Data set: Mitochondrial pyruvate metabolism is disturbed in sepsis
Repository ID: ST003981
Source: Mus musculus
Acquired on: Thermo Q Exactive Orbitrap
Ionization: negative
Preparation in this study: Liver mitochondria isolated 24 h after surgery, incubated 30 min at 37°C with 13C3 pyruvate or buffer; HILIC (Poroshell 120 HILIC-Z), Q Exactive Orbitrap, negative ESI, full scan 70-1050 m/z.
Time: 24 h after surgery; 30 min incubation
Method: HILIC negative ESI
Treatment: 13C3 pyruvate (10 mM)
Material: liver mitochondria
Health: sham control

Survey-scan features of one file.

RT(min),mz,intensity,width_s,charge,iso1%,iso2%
30.48,427.316,5.0e6,17,1,26,5
30.49,353.315,5.6e5,14,-,-,-
30.50,286.237,5.9e5,14,-,-,-
30.53,413.373,5.3e6,14,-,-,-
30.54,248.201,1.0e6,13,-,-,-
30.55,417.322,5.5e5,17,-,-,-
30.56,158.118,1.0e7,40,1,9,-
30.56,414.376,1.4e6,14,-,-,-
30.56,422.326,1.3e6,28,-,-,-
30.57,391.272,2.0e6,40,-,-,-
30.57,643.318,1.2e6,13,1,35,-
30.57,240.232,9.6e5,13,-,-,-
30.57,501.353,7.8e5,17,1,29,-
30.57,284.241,7.7e5,16,-,-,-
30.57,99.009,7.1e5,12,-,-,-
30.57,393.293,4.8e5,9,1,43,-
30.60,253.364,1.2e7,8,-,-,-
30.60,392.290,5.4e6,287,1,11,4
30.60,283.238,4.3e6,16,-,-,-
30.60,252.358,1.6e6,12,-,-,-
30.60,586.645,6.2e5,11,1,38,-
30.61,415.352,5.9e5,25,-,-,-
30.62,627.499,1.2e6,89,-,-,-
30.63,426.368,4.8e5,43,-,-,-
30.64,353.278,1.4e6,14,1,23,-
30.64,213.074,4.6e5,6,-,-,-
30.65,527.462,5.0e5,17,-,-,-
30.65,212.070,4.6e5,8,-,-,-
30.67,619.318,1.2e6,13,-,-,-
30.67,468.380,1.0e6,28,1,26,-
30.68,526.458,1.4e6,20,-,-,-
30.69,325.215,4.0e6,11,1,25,-
30.70,356.297,1.4e6,25,-,-,-
30.70,408.358,6.6e5,14,-,-,-
30.70,115.919,5.8e5,10,-,-,-
30.71,172.098,3.1e6,17,1,10,-
30.71,424.341,1.8e6,18,1,24,-
30.71,369.274,1.5e6,14,1,25,-
30.71,242.220,9.5e5,12,-,-,-
30.71,486.390,7.4e5,47,-,-,-
30.71,99.009,7.2e5,3,-,-,-
30.71,338.268,7.5e5,14,1,29,-
30.71,323.257,5.5e5,13,-,-,-
30.71,628.502,5.1e5,81,-,-,-
30.72,417.331,2.8e6,25,1,23,-
30.72,867.514,5.2e5,71,1,58,-
30.73,393.293,4.6e5,8,-,-,-
30.74,427.389,1.4e7,14,1,26,4
30.75,241.216,5.5e6,14,-,-,-
30.75,499.338,5.5e5,17,-,-,-
30.76,403.316,8.1e5,34,-,-,-
30.76,99.009,7.8e5,14,-,-,-
30.76,213.074,4.5e5,3,-,-,-
30.77,355.294,6.3e6,28,-,-,-
30.77,353.267,9.9e5,14,1,20,-
30.78,423.357,5.9e5,21,-,-,-
30.79,483.379,2.5e6,18,1,29,-
30.81,601.326,2.2e6,11,-,-,-
30.81,299.269,1.4e6,25,-,-,-
30.81,530.369,7.9e5,14,1,38,-
30.81,239.059,5.5e5,13,-,-,-
30.82,254.248,2.2e6,16,1,19,-
30.82,324.252,5.3e5,13,-,-,-
30.83,318.242,4.2e6,13,1,21,-
30.83,212.069,4.9e5,28,-,-,-
30.84,278.219,5.5e6,13,1,9,-
30.87,384.321,8.8e5,17,1,23,-
30.87,322.273,4.8e5,13,-,-,-
30.88,382.294,3.1e6,13,-,-,-
30.89,409.342,8.8e5,32,-,-,-
30.89,265.216,6.5e5,13,-,-,-
30.90,473.281,5.6e6,10,1,30,5
30.90,444.343,1.4e6,17,-,-,-
30.90,525.302,1.1e6,13,-,-,-
30.91,359.289,1.1e6,25,-,-,-
30.94,524.299,4.2e6,13,-,-,-
30.94,383.298,7.2e5,14,-,-,-
30.95,471.379,6.3e5,23,-,-,-
30.95,471.332,5.0e5,12,-,-,-
30.97,99.009,7.2e5,7,-,-,-
30.98,253.209,5.3e5,4,-,-,-
30.98,213.074,5.2e5,13,-,-,-
30.98,212.070,5.2e5,8,-,-,-
30.99,595.318,6.1e5,13,-,-,-
31.00,254.220,1.3e7,5,1,7,-
31.00,442.364,5.1e5,14,-,-,-
31.01,401.337,1.6e6,18,1,26,-
31.01,388.295,5.6e5,14,1,39,-
31.01,312.253,4.9e5,30,-,-,-
31.02,299.257,4.5e6,14,-,-,-
31.02,585.492,8.3e5,10,1,47,-
31.02,455.348,7.8e5,18,-,-,-
31.03,580.362,7.4e5,73,-,-,-
31.03,393.293,4.7e5,10,-,-,-
31.04,448.317,8.1e5,12,1,25,-
31.05,300.261,9.3e5,14,-,-,-
31.06,397.305,1.2e6,14,1,27,-
31.06,314.268,6.0e5,11,-,-,-
31.07,323.151,9.0e5,87,-,-,-
31.07,385.169,4.7e5,89,-,-,-
31.07,393.293,4.6e5,7,-,-,-
31.09,253.211,6.1e5,7,-,-,-
31.10,383.173,4.3e6,140,1,11,-
31.11,99.009,6.9e5,4,-,-,-
31.13,376.320,7.2e5,16,-,-,-
31.14,327.244,1.2e6,10,-,-,-
31.16,480.308,1.8e6,99,-,-,-
31.16,621.334,9.0e5,12,1,37,-
31.16,437.235,4.7e5,11,-,-,-
31.17,409.234,1.1e6,11,-,-,-
31.17,81.810,4.6e5,11,-,-,-
31.18,655.472,1.1e7,10,1,46,11
31.18,659.506,5.0e6,13,1,44,11
31.18,673.522,1.5e6,13,1,53,-
31.18,822.562,8.9e5,13,-,-,-
31.18,773.591,6.4e5,15,-,-,-
31.18,481.312,5.4e5,70,-,-,-
31.19,603.353,1.3e6,12,-,-,-
31.20,525.281,1.5e6,23,1,18,-
31.20,755.628,6.5e5,10,1,63,-
31.20,330.241,6.2e5,10,-,-,-
31.21,363.207,7.3e6,14,1,24,31
31.21,254.248,3.1e6,11,1,18,-
31.23,327.221,2.1e6,12,1,21,-
31.23,283.242,1.5e6,13,-,-,-
31.23,528.474,7.2e5,62,-,-,-
31.25,500.277,6.0e6,22,-,-,-
31.25,325.273,9.0e5,14,1,27,-
31.25,443.347,6.4e5,58,-,-,-
31.25,604.357,6.3e5,10,-,-,-
31.26,241.216,9.1e6,13,1,17,-
31.28,279.231,1.2e7,2,-,-,-
31.28,524.277,4.8e6,27,-,-,-
31.28,501.280,1.8e6,22,-,-,-
31.28,267.243,1.5e6,15,-,-,-
31.28,455.420,6.1e5,40,-,-,-
31.28,454.352,5.6e5,15,-,-,-
31.32,631.472,8.4e6,8,1,44,11
31.32,306.241,5.1e5,5,-,-,-
31.33,476.277,2.6e6,26,-,-,-
31.33,385.234,7.9e5,11,-,-,-
31.33,304.225,6.9e5,12,-,-,-
31.33,133.923,5.3e5,100,-,-,-
31.34,75.810,6.3e5,13,-,-,-
31.35,439.316,1.3e6,13,-,-,-
31.35,731.629,5.0e5,6,1,47,-
31.35,269.259,4.6e5,11,-,-,-
31.36,379.339,7.7e5,13,-,-,-
31.36,413.234,7.7e5,13,-,-,-
31.36,447.342,5.6e5,11,-,-,-
31.36,556.385,1.3e6,13,1,34,-
31.36,212.071,6.4e5,7,-,-,-
31.37,426.340,7.2e5,12,-,-,-
31.38,339.299,1.8e6,15,-,-,-
31.38,798.562,6.6e5,14,-,-,-
31.38,682.576,6.4e5,9,-,-,-
31.38,394.261,5.2e5,31,-,-,-
31.38,559.407,4.7e5,15,-,-,-
31.39,607.472,1.2e7,11,1,41,10
31.39,820.518,9.6e6,35,1,32,7
31.39,387.321,4.8e6,18,1,20,-
31.39,303.240,2.3e6,13,-,-,-
31.39,477.280,7.7e5,18,-,-,-
31.39,368.246,7.3e5,25,-,-,-
31.39,102.932,5.0e5,92,-,-,-
31.39,91.060,4.6e5,30,-,-,-
31.40,305.238,8.9e6,13,1,6,-
31.40,425.337,2.3e6,14,-,-,-
31.40,341.204,1.9e6,12,-,-,-
31.40,98.939,1.0e6,90,-,-,-
31.40,303.243,8.8e5,13,-,-,-
31.40,303.217,7.8e5,11,-,-,-
31.40,628.363,7.0e5,13,-,-,-
31.40,494.367,6.7e5,9,-,-,-
31.40,341.278,5.9e5,15,-,-,-
31.41,389.234,1.4e6,13,-,-,-
31.41,411.321,6.6e5,18,-,-,-
31.41,393.293,6.4e5,24,-,-,-
31.41,72.717,5.2e5,10,-,-,-
31.41,282.239,4.8e5,13,-,-,-
31.42,131.944,3.3e6,260,-,-,-
31.42,303.220,1.5e6,14,1,22,-
31.42,280.243,6.7e5,12,-,-,-
31.43,583.473,1.3e7,10,1,44,10
31.43,559.473,1.1e7,12,1,42,8
31.43,339.207,5.6e6,13,1,29,-
31.43,303.222,3.2e6,12,1,10,-
31.43,493.363,2.0e6,12,-,-,-
31.43,649.522,1.9e6,15,1,45,-
31.43,361.233,1.2e6,17,1,27,-
31.43,749.591,1.1e6,12,1,48,-
31.43,556.433,9.8e5,14,1,32,-
31.43,507.371,4.7e5,17,-,-,-
31.43,331.225,4.5e5,11,-,-,-
31.44,635.507,5.3e6,14,1,46,13
31.44,810.526,9.4e5,64,-,-,-
31.44,280.227,9.2e5,13,-,-,-
31.44,826.593,5.8e5,14,1,64,-
31.44,605.454,5.0e5,10,-,-,-
31.44,835.530,4.7e5,65,-,-,-
